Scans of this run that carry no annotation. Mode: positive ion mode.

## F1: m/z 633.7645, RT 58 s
strong (above 20% of base peak) at m/z 233.0552, 360.9677.
medium (5-20%) at m/z 192.0522, 234.0584, 318.9565, 361.9706, 487.8726, 614.7770.
weak (below 5%) at m/z 314.9619.

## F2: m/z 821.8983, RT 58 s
strong (above 20% of base peak) at m/z 188.0890, 206.1017, 207.1047, 636.7575, 803.8863, 804.8749.
medium (5-20%) at m/z 86.0589, 119.0161, 189.0961, 190.0129, 192.0776, 208.0724, 233.0638, 234.0622, 301.9218, 312.9578, 326.9646, 360.9652, 374.9809, 403.0169, 421.8174, 449.0154, 451.8180, 501.8900, 528.8781, 542.8867, 560.9136, 575.9199, 607.9202, 622.0199, 626.7664, 630.2467, 633.7462, 639.7605, 779.8640, 821.9009.

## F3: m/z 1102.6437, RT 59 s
strong (above 20% of base peak) at m/z 233.0555, 235.0725, 360.9677, 488.8811, 614.7739, 632.7719.
medium (5-20%) at m/z 188.0340, 193.0613, 197.8595, 205.0224, 211.0599, 236.0695, 237.0709, 314.9605, 354.0364, 356.0382, 360.8488, 361.9690, 362.9621, 374.2269, 399.8496, 438.0938, 479.0310, 483.7798, 488.8426, 489.8831, 626.7352, 633.7367, 633.7907.
weak (below 5%) at m/z 959.5896.

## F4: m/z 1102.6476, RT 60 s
strong (above 20% of base peak) at m/z 233.0535, 235.0735, 360.9666, 488.8518.
medium (5-20%) at m/z 147.0544, 205.0125, 213.0443, 234.0590, 235.0206, 236.0647, 236.0981, 270.0719, 294.0086, 297.0751, 320.9534, 361.1383, 361.2464, 361.8019, 361.9664, 362.3340, 461.0907, 487.8748, 614.7720, 616.7910, 633.7601, 633.7918, 703.7968, 979.7655, 1046.5463, 1060.6560, 1099.6029.
weak (below 5%) at m/z 349.3889, 359.9686.

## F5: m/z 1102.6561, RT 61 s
strong (above 20% of base peak) at m/z 233.0534, 235.0709, 360.9703, 488.8831, 614.7778.
medium (5-20%) at m/z 155.0358, 205.0208, 235.0363, 236.0711, 297.0627, 361.9763, 446.8670, 489.8815, 615.7766, 632.7827.
weak (below 5%) at m/z 79.1114, 152.0358, 193.0656, 234.0578, 237.0760, 240.0637, 353.8747, 356.0525, 360.2208, 371.1500, 470.8692, 480.8365, 486.2178, 486.4691, 491.0989, 492.1451, 506.8943, 683.7262, 801.3228, 1019.6144, 1040.5756.

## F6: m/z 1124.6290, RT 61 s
strong (above 20% of base peak) at m/z 360.9644, 636.7614.
medium (5-20%) at m/z 235.0680, 242.1060, 314.9589, 318.9513, 337.9482, 360.8999, 439.0604, 442.8578, 474.8770, 510.8730, 511.8681, 631.8059, 633.7982, 637.7584.
weak (below 5%) at m/z 233.0607, 273.9549, 333.0635, 361.9702, 382.9516, 509.9410, 622.1984, 632.8068, 636.6738, 640.9319.

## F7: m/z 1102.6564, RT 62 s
strong (above 20% of base peak) at m/z 235.0719, 360.9687, 488.8788.
medium (5-20%) at m/z 233.0556, 236.0749, 361.9827, 487.8762, 614.7759, 632.7859, 636.7725, 986.7747.
weak (below 5%) at m/z 120.0142, 197.1236, 206.0206, 207.0164, 209.1495, 234.0595, 255.1179, 281.0773, 318.9321, 347.1482, 356.0400, 358.9540, 360.8729, 364.0368, 369.1567, 466.8080, 488.3831, 489.8796, 490.8857, 506.8810, 633.7992, 634.2466, 652.7466, 882.7697, 979.4319.

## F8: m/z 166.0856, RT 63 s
strong (above 20% of base peak) at m/z 120.0789, 166.0842.
medium (5-20%) at m/z 84.9601, 121.0849, 125.9879, 131.0488, 149.0603.
weak (below 5%) at m/z 102.9710, 107.0500, 108.0524, 125.0860, 130.0920, 143.9921.

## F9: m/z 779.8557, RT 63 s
strong (above 20% of base peak) at m/z 120.0798, 166.0853.
medium (5-20%) at m/z 121.0806, 167.0908, 168.0326, 233.0537, 360.9652, 636.7570.
weak (below 5%) at m/z 105.0452, 118.0662, 152.0616, 165.0558, 167.0688, 168.0905, 169.0862, 187.0488, 261.1581, 327.1767, 354.0414, 361.9876, 487.8719, 632.7887.

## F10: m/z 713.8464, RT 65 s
strong (above 20% of base peak) at m/z 100.0748, 314.9635, 360.9682, 559.8041, 587.7941.
medium (5-20%) at m/z 148.0376, 158.0464, 159.0534, 187.0506, 192.0672, 221.0033, 233.0542, 263.0395, 314.8912, 318.9544, 361.9817, 414.8860, 433.8979, 434.9142, 487.8719, 541.7953, 560.7913, 587.2449, 614.7852, 615.7640, 633.7331, 644.7438.
weak (below 5%) at m/z 103.1195, 181.0259, 189.0558, 190.0699, 248.9930, 402.9158, 585.8029, 695.9954, 698.7186.

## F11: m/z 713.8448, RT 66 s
strong (above 20% of base peak) at m/z 100.0746, 233.0540, 314.9637, 360.9705.
medium (5-20%) at m/z 101.0786, 187.0495, 189.0653, 234.0630, 370.8983, 389.9132, 431.9063, 487.8661, 541.7896, 559.7987, 587.8149, 614.7683, 626.7394, 632.7849, 644.7593, 694.7089.
weak (below 5%) at m/z 120.0818, 145.0487, 160.0409, 216.9829, 294.9987, 329.8687, 361.9818, 392.8813, 434.8920, 448.9028, 554.8505, 585.8096, 588.7884, 615.7667, 633.7356, 713.8456.

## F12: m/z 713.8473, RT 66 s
strong (above 20% of base peak) at m/z 100.0746, 360.9680.
medium (5-20%) at m/z 101.0796, 233.0545, 314.9628, 559.8022, 587.8015, 614.7779, 632.7813.
weak (below 5%) at m/z 188.0598, 260.9890, 263.0334, 286.9771, 315.9694, 318.9652, 361.9743, 388.9096, 389.9174, 390.9294, 431.8951, 433.8965, 434.9097, 480.8134, 487.8666, 516.8374, 541.7916, 560.2126, 560.7993, 585.7990, 626.7483, 633.7628, 634.2427, 644.7114, 644.7505, 670.7299, 713.8438.

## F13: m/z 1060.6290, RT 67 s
strong (above 20% of base peak) at m/z 233.0554, 319.9607, 360.9674, 361.9738, 487.8771, 614.7781, 632.7835.
medium (5-20%) at m/z 219.0475, 263.0312, 267.1157, 270.1072, 273.9621, 277.9573, 318.9517, 320.9689, 345.1361, 402.1965, 446.8680, 450.1569.
weak (below 5%) at m/z 164.0607, 192.0533, 193.0587, 215.0398, 223.0714, 234.0626, 246.1207, 301.1146, 321.9659, 328.0659, 353.1035, 360.8983, 444.1868, 449.2386, 591.9398, 614.7214, 631.7723.

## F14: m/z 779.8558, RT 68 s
strong (above 20% of base peak) at m/z 120.0802, 166.0860.
medium (5-20%) at m/z 167.0898, 360.9679.
weak (below 5%) at m/z 121.0833, 233.0573, 779.8527.

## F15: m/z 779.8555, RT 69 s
strong (above 20% of base peak) at m/z 120.0804, 166.0859.
medium (5-20%) at m/z 167.0896, 360.9665.
weak (below 5%) at m/z 121.0837, 233.0568, 779.8562.

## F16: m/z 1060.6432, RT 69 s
strong (above 20% of base peak) at m/z 233.0537, 277.9560, 319.9688, 360.9637, 361.9720, 614.7764, 632.7898.
medium (5-20%) at m/z 104.0997, 148.0623, 193.0559, 219.0414, 234.0565, 270.1849, 278.9392, 318.1124, 318.9525, 446.2627, 446.8784, 447.1672, 487.8771, 495.3885, 625.7441, 633.7576, 633.7921.
weak (below 5%) at m/z 219.0947, 314.9641, 361.9335, 366.1539, 448.2090, 449.1484, 561.9281, 596.7846, 634.2567, 659.9188, 695.9711, 808.9916.

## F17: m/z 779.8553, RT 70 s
strong (above 20% of base peak) at m/z 120.0802, 166.0857.
medium (5-20%) at m/z 167.0888, 360.9687.
weak (below 5%) at m/z 121.0839, 149.0593, 233.0546, 779.8502.

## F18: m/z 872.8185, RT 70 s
strong (above 20% of base peak) at m/z 126.0111, 259.0494.
medium (5-20%) at m/z 259.1296, 260.0451, 261.1417, 360.9649, 559.8047.
weak (below 5%) at m/z 139.0439, 144.1064, 166.8534, 173.1283, 179.8494, 195.1050, 218.1065, 233.0441, 234.0599, 238.1157, 242.0467, 243.0501, 246.0600, 257.1313, 258.1603, 261.0481, 261.0752, 413.8265, 420.9846, 441.8642, 513.2471, 565.9694, 632.7888, 636.7363, 824.8693.

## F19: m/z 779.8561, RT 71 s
strong (above 20% of base peak) at m/z 120.0806, 166.0860.
medium (5-20%) at m/z 167.0892, 360.9665.
weak (below 5%) at m/z 121.0832, 131.0482, 149.0587, 233.0556, 779.8534.

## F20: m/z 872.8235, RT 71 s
strong (above 20% of base peak) at m/z 259.0517.
medium (5-20%) at m/z 113.0335, 126.0119, 144.0183, 148.0544, 193.0580, 233.0554, 257.1226, 259.0975, 260.0513, 260.2062, 261.1451, 313.8951, 314.9662, 360.9693.
weak (below 5%) at m/z 127.0485, 128.0624, 156.0205, 157.0789, 231.1284, 232.1493, 234.0515, 245.9419, 261.0531, 262.0414, 262.1466, 263.0058, 446.8327, 457.8734, 523.7740, 566.5372, 593.9530, 614.7609, 621.9826.

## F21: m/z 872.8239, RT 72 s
strong (above 20% of base peak) at m/z 126.0122, 259.0473.
medium (5-20%) at m/z 86.0970, 213.1222, 256.9816, 259.0921, 259.1358, 260.0572, 261.0328, 261.1416, 360.9705, 632.7766.
weak (below 5%) at m/z 98.9976, 120.0813, 127.0133, 128.0033, 145.0237, 148.0981, 156.0209, 190.0735, 203.0620, 209.0070, 233.0569, 234.0653, 240.1257, 241.1483, 245.0911, 254.0857, 255.0883, 261.0060, 261.1879, 262.0395, 262.1485, 330.9339, 585.7936, 786.8154.

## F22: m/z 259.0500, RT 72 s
strong (above 20% of base peak) at m/z 126.0109, 259.0489.
medium (5-20%) at m/z 86.0959, 127.0133, 144.0240, 156.0218, 221.1988.
weak (below 5%) at m/z 84.0460, 99.0024, 99.9943, 116.0250, 120.0812, 123.0087, 126.9668, 128.0064, 140.9993, 145.0211, 157.8873, 160.0573, 198.1917, 237.0089, 240.0549, 241.1514, 257.2713.

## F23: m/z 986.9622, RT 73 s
strong (above 20% of base peak) at m/z 500.8888, 803.8745, 821.8812.
medium (5-20%) at m/z 120.0793, 166.0805, 229.1205, 233.0536, 300.9502, 356.1457, 357.9600, 362.9887, 374.0828, 374.9967, 380.8491, 388.4045, 390.9397, 395.8770, 407.0209, 431.0203, 435.0006, 449.0220, 466.0535, 469.8185, 487.8541, 528.8743, 560.9051, 575.9366, 584.9298, 602.9001, 626.7536, 639.7556, 656.7734, 717.8649, 730.8293, 822.8649, 822.9113.

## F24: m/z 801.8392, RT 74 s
strong (above 20% of base peak) at m/z 636.7585.
medium (5-20%) at m/z 172.0937, 188.0598, 190.1093, 190.1352, 234.0581, 314.9562, 358.9648, 360.9649, 637.7642, 667.7618.
weak (below 5%) at m/z 141.0526, 159.0522, 160.0618, 166.0878, 189.0654, 245.0238, 255.9998, 263.0293, 286.9698, 300.9439, 394.9439, 421.8766, 440.8257, 501.9034, 508.8528, 633.7270, 636.6531, 638.7209, 654.1742, 673.9359, 723.7996, 726.8242.

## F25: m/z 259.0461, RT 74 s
strong (above 20% of base peak) at m/z 125.0046, 126.0108, 259.0482.
medium (5-20%) at m/z 85.0789, 86.0958, 144.0255, 146.0504, 156.0207, 185.0134, 196.0927, 230.2458, 242.1105, 253.9540.

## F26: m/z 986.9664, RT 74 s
strong (above 20% of base peak) at m/z 166.0859, 803.8749, 821.8839, 822.8918.
medium (5-20%) at m/z 92.0707, 240.0648, 289.0206, 299.0804, 314.9623, 354.9308, 360.9673, 362.9691, 370.1289, 374.9804, 396.8521, 397.8500, 434.9991, 449.0281, 500.8847, 524.8795, 528.8834, 542.8876, 575.9236, 575.9532, 591.9329, 602.9120, 614.7706, 652.9662, 653.9716, 656.7986, 730.8067, 821.8008, 824.8967, 866.7570.
weak (below 5%) at m/z 370.1727, 557.9211.

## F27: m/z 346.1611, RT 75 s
strong (above 20% of base peak) at m/z 120.0797, 173.1292, 199.1061, 245.1123, 346.1615.
medium (5-20%) at m/z 121.0237, 126.0883, 148.0611, 166.0835, 166.8639, 167.0884, 171.1121, 202.0099, 231.0994, 246.1142, 276.9370, 280.9251, 314.9590, 328.1569, 336.3969, 344.1425.
weak (below 5%) at m/z 75.0561, 86.0876, 106.0491, 116.0686, 122.0317, 125.0726, 158.9274, 176.9578, 184.0675, 201.0849, 214.1027, 247.1257, 256.0915, 301.1692, 337.8767.

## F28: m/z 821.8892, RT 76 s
strong (above 20% of base peak) at m/z 374.9862, 449.0233, 528.8715, 560.9047, 602.9104, 803.8736, 804.8783, 821.8931.
medium (5-20%) at m/z 197.1330, 200.0381, 301.9377, 375.9865, 403.0028, 412.8256, 431.0165, 434.0336, 437.0245, 450.0249, 451.8325, 466.0502, 469.8443, 500.8838, 526.0660, 529.8757, 542.8920, 575.9228, 622.0355, 626.7885, 636.7470, 652.7913, 652.9678, 656.7747, 730.8256, 737.3138, 761.8705, 779.8691.

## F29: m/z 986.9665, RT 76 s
strong (above 20% of base peak) at m/z 500.8869, 656.7825, 803.8795, 804.8759, 821.8856.
medium (5-20%) at m/z 120.0813, 166.0851, 172.0622, 189.0413, 301.9283, 350.9866, 374.9818, 375.9789, 399.1614, 449.0110, 452.8484, 466.0517, 498.8578, 501.8904, 528.8659, 542.8850, 560.8994, 561.9000, 575.9130, 591.9426, 602.9139, 626.7709, 626.8195, 636.6926, 652.8209, 652.9663, 730.8209, 761.9197, 821.8060, 822.9001, 823.9182.

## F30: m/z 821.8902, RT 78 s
strong (above 20% of base peak) at m/z 374.9846, 500.8772, 803.8751, 804.8814, 821.8911.
medium (5-20%) at m/z 200.0297, 301.9279, 350.9819, 357.9558, 375.9855, 413.8144, 425.8086, 431.0125, 435.0136, 449.0197, 451.8224, 501.8869, 514.8646, 528.8717, 542.8915, 560.8995, 575.9241, 591.9377, 602.9092, 603.9052, 626.7610, 636.7579, 639.7646, 652.9665, 656.7800, 730.8145, 779.8787.
weak (below 5%) at m/z 287.9132, 557.9132, 592.9520, 657.7883.

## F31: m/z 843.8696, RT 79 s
strong (above 20% of base peak) at m/z 843.8780.
medium (5-20%) at m/z 124.9902, 189.0651, 208.0599, 214.1026, 219.1386, 262.2111, 263.0395, 273.9436, 274.9668, 276.0760, 299.9214, 314.9670, 355.8491, 360.9681, 365.0060, 423.8043, 451.0076, 468.8959, 475.4401, 509.1181, 512.2966, 527.8062, 528.8667, 542.8865, 567.9461, 602.9067, 622.0207, 636.7599, 695.9779, 722.7052, 742.9515, 757.9306, 801.1207, 804.8837, 841.3289.

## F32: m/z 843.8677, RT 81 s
strong (above 20% of base peak) at m/z 843.8652.
medium (5-20%) at m/z 224.0892, 227.0540, 283.1212, 315.9626, 327.9172, 332.1242, 349.0760, 356.9123, 357.9727, 366.1373, 380.9321, 396.9701, 400.8637, 411.7990, 415.4345, 433.9170, 435.3994, 463.5620, 491.9838, 516.8749, 534.5599, 553.2924, 592.9513, 602.9083, 606.8495, 616.8975, 644.0184, 668.1704, 693.9738, 695.9111, 728.8070, 732.9459, 737.3304, 795.8188, 840.8538.

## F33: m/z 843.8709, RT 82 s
strong (above 20% of base peak) at m/z 843.8621.
medium (5-20%) at m/z 132.1019, 204.0850, 228.1226, 270.9935, 291.9369, 292.1100, 321.0216, 331.9704, 357.4212, 451.8210, 467.0428, 511.0790, 528.8842, 532.1152, 596.4468, 602.9089, 603.9246, 624.0177, 644.0152, 658.7281, 679.9319, 759.7747, 762.0090, 791.7373, 804.8840, 840.8691.
weak (below 5%) at m/z 225.1209, 236.0739, 462.9662, 529.8627, 542.8654, 548.0487, 560.9299, 732.0104, 751.5195.

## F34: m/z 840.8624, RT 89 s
strong (above 20% of base peak) at m/z 267.0685, 328.9854, 357.9612, 403.0140, 413.8134, 453.8398, 500.8817, 528.8756, 532.7972, 542.8958, 575.9127, 602.9143, 652.9784, 694.0040, 713.8087, 803.8788, 804.8722, 821.8877, 840.8600.
medium (5-20%) at m/z 172.8804, 222.2104, 300.9500, 321.0705, 327.9167, 374.9768, 402.9863, 430.9624, 440.8835, 587.7415, 607.4641, 615.0322, 639.7686, 670.7993, 716.9677, 785.8661, 823.8818.

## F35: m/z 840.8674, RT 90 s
strong (above 20% of base peak) at m/z 147.0364, 171.0588, 187.0660, 314.9595, 350.9869, 375.9853, 411.8244, 438.4574, 449.0222, 516.8485, 528.8779, 560.8940, 602.9022, 622.0143, 627.8596, 656.7902, 693.9840, 714.4677, 730.8044, 803.8715, 821.8930, 822.8994.
medium (5-20%) at m/z 165.0402, 244.0882, 285.9832, 352.9281, 374.9820, 376.4472, 450.0235, 504.8764, 525.9973, 549.0574, 608.7331, 608.8123, 626.7759, 771.2726.

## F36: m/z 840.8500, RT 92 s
strong (above 20% of base peak) at m/z 248.0809, 357.9606, 411.8413, 449.0187, 512.4730, 528.8713, 602.9164, 687.4154, 697.0031, 728.8007, 763.0051, 803.8853, 804.8915, 821.8845.
medium (5-20%) at m/z 142.9394, 203.0807, 291.0977, 305.0014, 322.1225, 342.9266, 454.8844, 466.0524, 476.4376, 477.4936, 498.8671, 511.1580, 529.9894, 530.8558, 533.0829, 549.9681, 582.2866, 584.8549, 655.3486, 729.4410, 739.8013, 822.8718.

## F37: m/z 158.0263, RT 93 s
strong (above 20% of base peak) at m/z 158.0272.
medium (5-20%) at m/z 78.9973, 97.9885, 100.0754, 106.9956, 112.0751, 113.0591, 125.0082, 129.9792, 139.9641, 146.9618.

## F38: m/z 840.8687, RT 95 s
strong (above 20% of base peak) at m/z 119.9523, 227.1045, 413.8166, 431.0096, 528.8726, 560.8940, 602.9163, 603.9139, 736.2177, 803.8383, 803.8826, 821.8183, 821.8863, 822.8911, 840.8585.
medium (5-20%) at m/z 226.1008, 233.0680, 285.9572, 346.7395, 351.1474, 354.9630, 356.0710, 358.9203, 376.9883, 379.3993, 442.8513, 452.4354, 485.8058, 502.3069, 510.8658, 526.0673, 538.7841, 540.8461, 547.0210, 626.7819, 675.8574.

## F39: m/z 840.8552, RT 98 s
strong (above 20% of base peak) at m/z 173.0300, 273.9224, 343.0729, 374.9774, 411.8254, 448.4398, 473.8192, 482.0727, 485.7983, 498.8435, 500.8803, 508.9742, 516.8486, 528.8781, 530.8624, 542.8913, 551.0801, 560.9049, 570.1046, 602.9090, 603.9175, 608.9323, 636.5953, 647.4879, 730.8153, 778.4267, 803.8818, 821.8770, 840.8521.
medium (5-20%) at m/z 245.0197, 609.2228, 644.0178, 652.9829, 728.8173, 799.8010, 822.8839.

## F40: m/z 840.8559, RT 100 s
strong (above 20% of base peak) at m/z 110.0556, 117.0570, 204.0846, 223.0829, 257.9407, 273.9408, 315.9714, 324.9560, 330.9698, 340.9410, 368.0854, 374.9757, 375.9841, 385.8503, 390.9642, 410.8424, 454.8657, 494.4212, 500.8817, 528.8710, 529.8763, 542.8885, 560.8840, 560.9263, 582.7450, 602.9173, 620.9852, 626.7689, 728.7899, 734.1426, 740.9276, 753.5602, 803.8693, 821.8616, 822.8890, 840.8532.

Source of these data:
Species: Homo sapiens
Instrument: maXis impact HD
Preparation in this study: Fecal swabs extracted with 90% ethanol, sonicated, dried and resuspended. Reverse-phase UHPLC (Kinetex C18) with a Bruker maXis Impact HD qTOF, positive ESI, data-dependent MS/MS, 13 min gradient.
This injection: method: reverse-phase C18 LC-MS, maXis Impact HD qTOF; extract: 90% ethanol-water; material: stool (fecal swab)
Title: American Gut Phase 1 - Metabolomics
